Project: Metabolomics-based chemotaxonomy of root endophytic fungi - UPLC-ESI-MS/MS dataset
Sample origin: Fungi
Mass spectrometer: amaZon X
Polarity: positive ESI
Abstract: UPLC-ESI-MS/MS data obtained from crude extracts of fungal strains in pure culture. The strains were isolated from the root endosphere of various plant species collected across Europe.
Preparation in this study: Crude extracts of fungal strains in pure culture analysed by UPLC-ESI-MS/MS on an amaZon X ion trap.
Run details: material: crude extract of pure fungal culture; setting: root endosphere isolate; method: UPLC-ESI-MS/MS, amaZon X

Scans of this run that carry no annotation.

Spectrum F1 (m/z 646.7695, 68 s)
<mz>315.0057 317.0801 321.9784 333.0506 334.0148 335.0437 336.0369 349.1409 497.1155 526.6155 627.0657 628.1474 630.0698</mz>
<rel>1 13 1 21 4 100 8 1 1 1 1 2 1</rel>

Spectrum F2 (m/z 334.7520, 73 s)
<mz>143.1816 171.2180 243.0756 244.9760 246.0536 263.0209 266.7408 270.9874 273.0482 290.9531 315.0406 316.1609 317.0240 318.0566</mz>
<rel>2 2 2 16 2 3 2 2 6 2 8 3 100 12</rel>

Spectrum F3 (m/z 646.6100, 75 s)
<mz>317.0687 333.0620 334.0370 335.0540 336.0709 337.0092 349.0201 556.1195 601.9445 626.9574 628.1474 629.1254</mz>
<rel>7 34 7 100 11 1 1 2 1 1 2 1</rel>

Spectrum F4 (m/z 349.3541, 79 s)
<mz>234.9613 245.0189 245.1387 246.0676 273.0790 289.0506 299.0435 301.9476 305.0802 317.0472 318.0388 331.0704 332.1475 335.0466</mz>
<rel>8 100 13 10 40 20 14 12 16 65 27 80 19 9</rel>

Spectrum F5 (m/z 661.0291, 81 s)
<mz>245.0348 314.9812 317.0537 318.1082 333.0958 334.0692 335.0682 336.0746 349.0538 350.0635 351.0762</mz>
<rel>1 1 7 1 14 2 61 12 100 15 2</rel>

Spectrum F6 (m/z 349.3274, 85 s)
<mz>191.0219 198.9794 238.0803 245.0001 246.0403 273.0401 282.3040 303.0788 307.1006 317.0638 318.0474 319.0842 328.1467 331.0392</mz>
<rel>4 8 7 100 6 11 4 5 5 65 9 4 5 17</rel>

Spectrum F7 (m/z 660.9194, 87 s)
<mz>240.1504 273.0317 317.0779 333.0566 334.0155 335.0768 336.0700 349.0791 350.0692</mz>
<rel>1 2 6 14 2 67 10 100 17</rel>

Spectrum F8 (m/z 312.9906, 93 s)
<mz>169.0840 172.1473 173.9906 179.0529 187.9908 197.0726 219.2094 243.0220 251.0218 265.9595 276.9423 293.1621 294.9784 297.2452</mz>
<rel>22 32 20 42 19 27 27 19 28 33 39 21 100 18</rel>

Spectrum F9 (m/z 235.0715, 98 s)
<mz>131.0226 151.0218 157.1574 159.0964 175.1478 176.0390 177.0806 185.0251 189.0978 191.1487 193.1255 203.0725 217.0216 217.1922</mz>
<rel>55 35 24 94 41 47 28 34 82 100 24 42 23 24</rel>

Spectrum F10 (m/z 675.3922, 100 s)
<mz>300.8968 332.9917 336.1189 349.0694 350.0612 535.9880 561.8031 612.4955 614.9765 628.7819 644.7639 653.3909 656.0074 656.8528</mz>
<rel>11 10 9 100 28 9 11 16 11 14 12 15 14 10</rel>

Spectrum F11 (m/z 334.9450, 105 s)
<mz>141.0843 230.9812 243.0355 245.0457 256.9117 261.9907 289.2541 303.0990 313.9348 315.0010 315.1785 317.0511 318.0986 318.9906</mz>
<rel>5 8 5 27 11 6 6 11 6 44 6 100 14 5</rel>

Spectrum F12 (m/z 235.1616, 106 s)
<mz>135.1648 140.9591 147.0795 148.9846 151.0956 159.0522 161.0365 175.0393 179.0757 189.0767 191.0473 206.9502 215.0485 217.1608</mz>
<rel>38 31 38 31 30 36 56 100 36 27 67 32 26 43</rel>

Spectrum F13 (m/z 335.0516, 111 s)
<mz>199.1158 225.7717 229.9907 242.9395 245.0503 273.0665 291.0737 299.0475 314.0530 315.0591 316.2105 317.0906 318.0831 324.0218</mz>
<rel>15 9 10 10 22 12 8 7 8 63 8 100 25 17</rel>

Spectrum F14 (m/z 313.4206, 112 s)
<mz>109.0280 127.1158 131.1082 137.0218 159.1724 166.9905 171.2094 172.9592 215.1468 227.0530 249.9751 295.0954 295.2354 295.7719</mz>
<rel>17 19 28 20 18 27 25 29 19 32 19 100 37 19</rel>

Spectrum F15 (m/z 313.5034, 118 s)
<mz>108.8972 109.1283 131.0434 183.1158 187.1784 207.1465 214.0842 239.0278 259.1466 267.8969 269.0911 277.0992 285.0842 296.3009</mz>
<rel>22 34 41 22 32 27 44 21 27 30 32 82 32 100</rel>

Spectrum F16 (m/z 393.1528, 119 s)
<mz>148.9899 197.0655 199.0587 225.9905 251.1419 267.0761 268.1178 269.1240 309.1060 332.9045 372.8344 374.0062 375.2217 376.1513</mz>
<rel>44 31 34 36 54 28 100 49 27 26 26 55 38 29</rel>

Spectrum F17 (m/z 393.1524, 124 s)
<mz>148.9284 261.1590 267.1778 268.0984 269.1855 297.0218 331.0215 341.0532 361.1155 369.8107 371.0405 371.7445 375.1547 376.2997</mz>
<rel>15 24 46 100 43 20 18 21 19 29 31 17 35 26</rel>

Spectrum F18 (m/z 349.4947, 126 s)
<mz>249.0845 276.2406 287.0324 288.9824 290.0767 291.0851 292.0529 304.2756 316.9630 327.9287 328.2811 331.0103 331.8201 332.0746</mz>
<rel>13 11 13 100 38 10 18 11 15 13 12 77 18 23</rel>

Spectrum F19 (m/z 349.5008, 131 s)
<mz>151.9969 160.1613 233.0219 252.1468 288.9806 306.9596 313.1781 330.0224 330.2722 330.9779 331.1550 332.0044 332.3991 333.0787</mz>
<rel>26 16 14 13 100 14 14 16 32 46 15 29 16 40</rel>

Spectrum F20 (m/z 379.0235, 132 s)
<mz>159.0098 169.0054 171.0280 225.1495 226.0854 253.1084 265.0752 281.0965 317.0570 319.8673 334.2084 343.0217 359.2406 361.9281</mz>
<rel>75 100 93 59 51 82 85 48 56 69 93 53 49 50</rel>

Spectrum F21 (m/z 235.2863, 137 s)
<mz>141.9909 147.1079 149.0454 159.0174 161.1431 165.1410 175.1370 176.1087 179.0039 185.0486 189.1182 191.1076 203.0607 217.0229</mz>
<rel>25 35 41 86 28 40 40 48 37 66 47 45 100 36</rel>

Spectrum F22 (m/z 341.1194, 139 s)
<mz>139.0219 143.0760 160.0526 163.1470 173.1159 175.9906 247.1538 263.0843 265.1546 278.1174 282.2107 304.9592 313.1467 322.2338</mz>
<rel>42 27 23 23 58 29 42 51 47 35 100 35 32 24</rel>

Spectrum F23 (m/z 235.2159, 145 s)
<mz>117.1468 147.1089 159.0320 161.0298 163.0299 175.0763 179.1653 185.0517 189.0746 191.0776 193.0410 203.1357 215.1021 217.1777</mz>
<rel>29 16 88 26 24 50 16 100 66 66 19 16 34 38</rel>

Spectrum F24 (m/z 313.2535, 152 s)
<mz>113.0969 137.1161 225.2329 227.0846 239.1088 255.9609 257.1970 266.9908 267.9905 277.0532 279.3346 295.0061 297.0117 301.0222</mz>
<rel>23 37 32 41 48 24 97 27 28 94 28 100 26 34</rel>

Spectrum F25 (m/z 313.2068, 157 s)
<mz>123.0933 136.9593 189.0841 190.9906 192.9737 221.2406 237.0862 238.1468 243.2092 256.0531 278.8672 284.2086 295.0457 307.0531</mz>
<rel>17 35 22 17 17 26 16 14 21 16 22 14 100 14</rel>

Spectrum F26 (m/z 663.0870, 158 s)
<mz>335.1424 336.0793 349.0510 350.0244 351.0410 375.6730 495.2348 496.2458 536.3657 549.2972 551.2507 607.3003 608.2703 616.7818</mz>
<rel>24 16 17 23 20 13 42 27 10 16 99 100 17 11</rel>

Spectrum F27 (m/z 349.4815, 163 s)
<mz>259.0217 262.9282 275.0078 276.1313 286.9849 288.9628 289.7404 290.1846 317.0406 318.0388 330.9648 331.1920 332.0777 333.0366</mz>
<rel>16 14 33 16 32 61 19 20 51 17 100 23 66 20</rel>

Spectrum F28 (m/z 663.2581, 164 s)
<mz>335.0350 336.0715 349.0459 350.2238 495.2156 496.2128 551.2518 552.2526 600.7936 604.7397 607.2704 607.4471 608.3025 646.9945</mz>
<rel>23 18 18 11 30 21 100 31 12 11 69 15 24 11</rel>

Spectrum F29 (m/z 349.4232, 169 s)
<mz>190.2092 261.9904 274.9868 276.0051 287.3295 288.9985 303.3268 308.3038 317.0499 319.0283 322.9910 331.0096 331.6956 332.0863</mz>
<rel>14 12 40 18 29 36 16 26 54 14 17 100 34 20</rel>

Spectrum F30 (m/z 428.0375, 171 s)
<mz>276.9034 335.3376 348.9994 349.2236 355.1907 363.9748 365.1664 389.4809 391.9715 392.9516 393.9991 408.0856 409.0353 409.9213</mz>
<rel>37 34 59 43 42 44 34 55 97 36 48 74 97 100</rel>

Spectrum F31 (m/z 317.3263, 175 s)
<mz>102.1011 189.0115 190.1758 230.8656 233.0021 244.8976 249.0530 261.0547 273.0311 280.9282 282.9918 299.3137 299.9722 300.2653</mz>
<rel>41 73 43 21 22 20 32 31 27 40 38 100 38 56</rel>

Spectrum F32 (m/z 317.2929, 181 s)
<mz>170.9595 212.9596 213.1845 254.7379 255.0265 273.0049 274.0768 281.2045 288.3029 290.8658 297.3382 299.0323 299.3235 300.0829</mz>
<rel>22 25 29 24 24 21 25 19 26 42 21 100 52 71</rel>

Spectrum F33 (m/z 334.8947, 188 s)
<mz>133.0531 198.9908 244.9658 247.7405 273.0175 275.9560 287.0278 297.0225 298.9042 314.9698 315.1692 315.9879 317.0203 318.1123</mz>
<rel>5 5 11 4 8 10 6 4 5 12 5 18 100 14</rel>

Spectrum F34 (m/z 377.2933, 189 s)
<mz>157.1286 181.0846 227.0212 233.2100 245.0033 251.1368 285.9629 315.1091 316.9838 318.0389 331.8027 341.1248 359.0942 360.0197</mz>
<rel>10 9 16 9 100 15 9 9 56 9 11 9 55 16</rel>

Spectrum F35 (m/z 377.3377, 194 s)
<mz>158.9359 171.0713 227.0365 245.0517 251.1387 252.1162 259.0220 272.9482 274.2036 317.0428 318.0121 358.1660 359.0501 360.0769</mz>
<rel>5 4 16 100 12 5 5 9 5 53 15 12 32 22</rel>

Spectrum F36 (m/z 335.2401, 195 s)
<mz>161.0652 171.0446 174.9591 185.0072 213.0794 227.0223 245.0356 246.0219 280.9907 290.1157 316.0793 317.0009 317.1240 318.1004</mz>
<rel>6 5 4 7 5 4 8 4 4 4 11 100 14 17</rel>

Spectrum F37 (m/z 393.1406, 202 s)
<mz>149.0202 185.1389 243.0093 268.1802 269.2075 279.2103 333.0193 346.7123 349.0497 370.7415 375.0577 375.3577 376.1367 390.0561</mz>
<rel>30 28 42 100 26 27 40 32 28 26 88 27 55 33</rel>

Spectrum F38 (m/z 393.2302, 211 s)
<mz>216.9653 243.0100 261.1041 268.0888 272.0069 289.0415 304.0501 305.1472 317.0931 333.0559 348.1780 349.0174 375.0323 376.1040</mz>
<rel>11 19 44 36 13 11 10 10 15 38 9 100 23 48</rel>

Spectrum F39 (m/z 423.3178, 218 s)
<mz>194.9615 245.0844 279.0806 290.0613 379.2397 387.0056 387.9290 391.0151 393.9286 397.0219 403.1468 403.9603 405.1101 407.0584</mz>
<rel>22 27 25 26 42 75 38 25 23 27 23 35 100 27</rel>

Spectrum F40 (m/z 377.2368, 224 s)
<mz>145.0497 187.0681 203.0180 227.0178 228.0021 242.9894 245.0278 246.0232 273.1130 287.0348 287.9679 317.0526 318.0838 359.0927</mz>
<rel>5 8 9 82 7 6 60 6 7 31 6 100 7 27</rel>

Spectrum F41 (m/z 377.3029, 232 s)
<mz>187.0278 201.0730 202.9959 227.0345 228.0657 245.0410 246.0712 287.0281 299.0004 314.9761 317.0509 318.0726 359.0609 360.0444</mz>
<rel>9 6 6 100 11 79 8 36 7 6 72 15 85 16</rel>

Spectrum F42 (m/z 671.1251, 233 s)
<mz>245.0782 299.0749 315.0548 317.0518 318.0403 377.0815 378.0970 591.9058 651.9454</mz>
<rel>1 7 2 100 12 71 10 1 1</rel>

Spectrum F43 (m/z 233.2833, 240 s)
<mz>124.0219 145.0773 146.9959 149.0887 161.1340 162.9713 171.0752 186.8352 189.0923 197.1472 201.1158 213.0581 214.2095 214.9982</mz>
<rel>96 51 43 68 36 81 36 49 100 37 41 77 44 40</rel>

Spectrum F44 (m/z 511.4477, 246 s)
<mz>261.1562 287.2586 317.0238 352.9804 361.2305 376.8623 377.0740 378.1344 379.0131 379.7108 400.0225 466.0226 467.3075 493.0285</mz>
<rel>17 33 24 19 48 17 23 18 20 22 21 20 100 23</rel>

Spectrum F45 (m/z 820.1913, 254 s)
<mz>427.9173 471.9374 487.9224 499.9215 500.9508 501.9104 571.8588 572.8717 573.8423 587.8235 589.8488 590.8788 801.8727 802.9078</mz>
<rel>13 60 8 100 20 10 8 67 16 13 97 35 35 15</rel>

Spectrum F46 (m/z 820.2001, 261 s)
<mz>263.0562 392.9397 416.0977 499.9907 523.9767 526.0205 573.0541 573.9808 685.0302 692.8089 700.8345 716.8656 781.7793 782.8110</mz>
<rel>60 93 65 68 100 69 61 77 59 68 57 65 100 69</rel>

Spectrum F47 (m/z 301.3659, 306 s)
<mz>107.0223 155.0596 157.1618 169.1293 171.0571 204.9905 226.9834 227.8859 229.0770 242.9409 257.0773 268.9876 282.9801 284.1721</mz>
<rel>13 13 13 15 16 16 14 41 25 23 100 12 51 77</rel>

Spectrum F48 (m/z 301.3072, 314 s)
<mz>111.1096 153.9593 160.0381 160.8668 223.0854 228.0725 242.9268 250.9908 257.0245 273.1160 282.3365 283.1092 284.0197 284.2237</mz>
<rel>16 17 20 14 14 16 52 14 39 36 16 100 48 30</rel>

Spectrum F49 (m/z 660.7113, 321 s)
<mz>271.0223 289.0166 290.0540 317.0503 333.0576 349.0374 351.0540 543.0217 613.1074 614.0999 615.0385 623.0557 641.1093 643.1391</mz>
<rel>11 100 12 13 13 13 8 19 50 15 13 6 17 7</rel>

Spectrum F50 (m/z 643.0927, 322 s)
<mz>289.0385 322.2072 333.0500 411.2621 412.2162 488.1517 536.2548 599.0562 600.0529 605.9977 623.1681 624.1488 625.2922 626.2806</mz>
<rel>7 9 15 100 10 17 7 30 10 7 58 30 80 17</rel>

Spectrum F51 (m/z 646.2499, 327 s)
<mz>324.9941 332.9888 343.0199 411.0938 532.0465 550.0610 568.0420 593.0297 601.0165 609.9769 611.0649 612.0408 628.0281 629.0721</mz>
<rel>48 21 52 20 62 62 35 49 20 28 100 20 63 40</rel>

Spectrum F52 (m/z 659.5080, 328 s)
<mz>271.0667 274.9870 288.9907 289.9602 316.9393 333.0515 543.0233 569.0947 613.0842 614.0818 623.1642 640.0312 641.0826 642.1841</mz>
<rel>16 18 100 13 15 22 32 14 85 18 12 12 37 14</rel>

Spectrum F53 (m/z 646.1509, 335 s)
<mz>308.9855 309.9890 311.0287 411.2545 412.2321 583.1479 584.1111 599.1266 600.0914 601.0349 626.0624 626.3378 627.0918 644.2513</mz>
<rel>31 33 26 73 100 53 26 47 30 33 37 50 40 50</rel>

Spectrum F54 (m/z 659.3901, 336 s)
<mz>261.9914 270.9924 275.0096 286.9969 289.0314 289.9960 316.9987 318.9984 333.0576 379.0621 597.1211 613.0774 614.1576 639.0748</mz>
<rel>16 15 29 17 100 13 21 32 21 22 16 31 12 21</rel>

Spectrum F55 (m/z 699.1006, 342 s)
<mz>283.0212 301.0232 302.0621 343.1107 361.0533 362.0344</mz>
<rel>1 4 1 14 100 17</rel>

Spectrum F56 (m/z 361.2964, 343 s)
<mz>164.9800 229.0507 239.0666 240.1136 257.0175 276.9303 283.0707 284.0349 301.0297 302.0760 343.0832 344.0637</mz>
<rel>5 3 3 2 2 1 12 4 54 12 100 12</rel>

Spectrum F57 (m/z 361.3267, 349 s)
<mz>239.0754 257.1130 283.1318 301.0477 302.0441 343.0264 344.0779</mz>
<rel>5 1 2 100 21 20 4</rel>

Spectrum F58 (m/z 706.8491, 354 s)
<mz>253.2219 367.1014 380.3775 381.3022 398.3113 399.3253 400.3986 560.3372 561.3622 562.3746 646.9594</mz>
<rel>1 1 5 4 29 7 3 100 39 5 1</rel>

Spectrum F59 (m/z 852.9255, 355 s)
<mz>380.3330 398.3359 399.3298 400.1971 560.3683 561.3750 562.3193 706.3964 707.4099 708.3344 708.4458 708.6768 850.3976</mz>
<rel>2 16 8 3 3 1 2 100 40 6 1 1 1</rel>

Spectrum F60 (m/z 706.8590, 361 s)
<mz>380.2985 381.3062 398.3232 399.3457 400.3298 560.3467 561.3336 562.3339 687.1217 704.3495</mz>
<rel>4 2 37 9 2 100 34 8 1 2</rel>
